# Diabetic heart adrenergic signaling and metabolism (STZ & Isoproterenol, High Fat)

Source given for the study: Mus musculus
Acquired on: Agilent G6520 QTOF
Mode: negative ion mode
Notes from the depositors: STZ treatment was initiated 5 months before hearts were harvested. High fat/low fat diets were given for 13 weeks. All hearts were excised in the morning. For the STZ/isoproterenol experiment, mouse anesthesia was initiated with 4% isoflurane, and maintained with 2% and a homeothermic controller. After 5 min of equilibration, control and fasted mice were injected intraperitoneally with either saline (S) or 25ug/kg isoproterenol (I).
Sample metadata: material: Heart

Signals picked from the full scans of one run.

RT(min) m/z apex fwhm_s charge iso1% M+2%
20.08 112.938 3.2e3 13 - - -
20.13 121.031 2.0e3 11 - - -
20.20 274.882 1.7e3 87 - - -
20.25 287.913 2.6e3 154 - - -
20.28 174.956 2.2e3 120 - - -
20.30 366.892 2.0e3 34 - - -
20.41 286.913 1.4e4 486 - - -
20.45 234.923 5.9e3 484 - - -
20.48 489.280 1.8e3 69 - - -
20.48 447.275 1.3e3 114 - - -
20.55 214.915 3.3e3 485 - - -
20.63 310.903 3.9e3 448 - - -
20.66 293.892 1.6e3 211 - - -
20.71 292.892 6.4e3 452 - - -
20.71 257.925 1.8e3 70 - - -
20.75 366.890 1.8e3 109 - - -
20.88 338.896 1.3e3 32 - - -
20.91 352.859 1.5e3 220 - - -
20.91 156.947 1.3e3 97 - - -
20.93 136.893 1.7e3 22 - - -
20.94 272.884 1.2e4 21 - - -
20.96 194.907 1.6e4 23 - - -
20.96 176.897 3.7e3 17 - - -
20.96 274.882 3.0e3 87 1 26 -
20.96 273.883 2.7e3 20 - - -
20.98 116.929 3.4e3 17 - - -
20.98 195.907 2.7e3 18 - - -
20.99 134.895 5.5e3 17 - - -
20.99 196.905 3.3e3 118 - - -
20.99 350.861 3.3e3 24 - - -
21.03 257.927 1.5e3 12 - - -
21.33 335.904 1.6e3 80 - - -
21.44 263.005 1.4e3 27 - - -
21.52 156.949 1.3e3 5 - - -
21.54 449.291 1.3e3 72 - - -
21.79 259.922 1.9e3 126 - - -
21.84 461.277 1.7e3 9 - - -
21.84 489.280 1.3e3 69 - - -
21.87 311.906 1.3e3 188 - - -
21.91 257.925 2.1e3 74 - - -
21.96 370.870 1.5e3 105 - - -
22.04 210.987 1.4e3 7 - - -
22.17 191.020 1.7e4 10 1 7 -
22.17 116.026 7.1e3 9 - - -
22.17 294.994 5.0e3 10 1 14 -
22.17 456.971 3.9e3 9 1 22 -
22.17 111.010 3.6e3 10 - - -
22.17 371.975 2.7e3 10 - - -
22.17 450.950 2.5e3 10 1 28 17
22.19 197.040 3.3e4 8 - - -
22.19 378.992 2.0e4 9 1 14 11
22.19 372.971 1.1e4 11 1 20 14
22.19 301.014 8.7e3 11 - - -
22.19 377.995 5.2e3 10 - - -
22.19 456.967 4.8e3 10 1 17 -
22.19 300.017 2.9e3 9 - - -
22.19 417.100 1.4e3 12 - - -
22.30 259.921 1.5e3 21 - - -
22.37 196.976 2.4e3 6 - - -
22.45 260.920 1.3e3 170 - - -
22.47 314.907 1.3e3 46 - - -
22.88 194.913 3.1e3 8 - - -
22.92 324.937 5.4e3 10 1 16 -
22.92 150.972 2.0e3 9 - - -
22.93 168.982 6.1e3 9 - - -
22.93 78.960 2.8e3 9 - - -
22.93 402.914 2.7e3 9 1 19 -
22.93 228.949 1.5e3 8 - - -
22.93 480.892 1.5e3 10 - - -
22.95 156.946 2.2e3 28 - - -
22.95 246.961 1.6e3 5 - - -
22.95 330.918 1.3e3 110 - - -
22.98 194.907 3.1e3 10 - - -
22.98 194.934 2.1e3 10 - - -
23.03 293.890 1.4e3 19 - - -
23.12 311.908 1.4e3 117 - - -
23.15 314.905 1.3e3 22 - - -
23.22 335.903 2.1e3 116 - - -
23.23 314.909 1.4e3 10 - - -
23.38 194.906 3.0e3 12 - - -
23.38 194.935 2.2e3 12 - - -
23.65 440.873 1.5e3 149 - - -
23.73 352.858 1.4e3 43 - - -
23.85 260.917 1.3e3 4 - - -
23.86 807.997 1.3e3 7 - - -
23.90 343.996 2.8e3 102 - - -
23.91 345.009 4.8e3 11 - - -
23.91 174.956 2.5e3 379 - - -
23.98 194.934 2.1e3 9 - - -
23.99 294.891 1.4e3 173 - - -
24.03 194.907 2.8e3 20 - - -
24.04 314.904 1.5e3 7 - - -
24.06 293.892 1.7e3 209 - - -
24.06 395.868 1.3e3 137 - - -
24.11 397.866 1.6e3 236 - - -
24.14 259.922 2.1e3 132 - - -
24.14 314.909 1.3e3 10 - - -
24.19 330.919 1.4e3 28 - - -
24.28 352.861 1.6e3 10 1 24 -
24.38 338.897 2.0e3 302 - - -
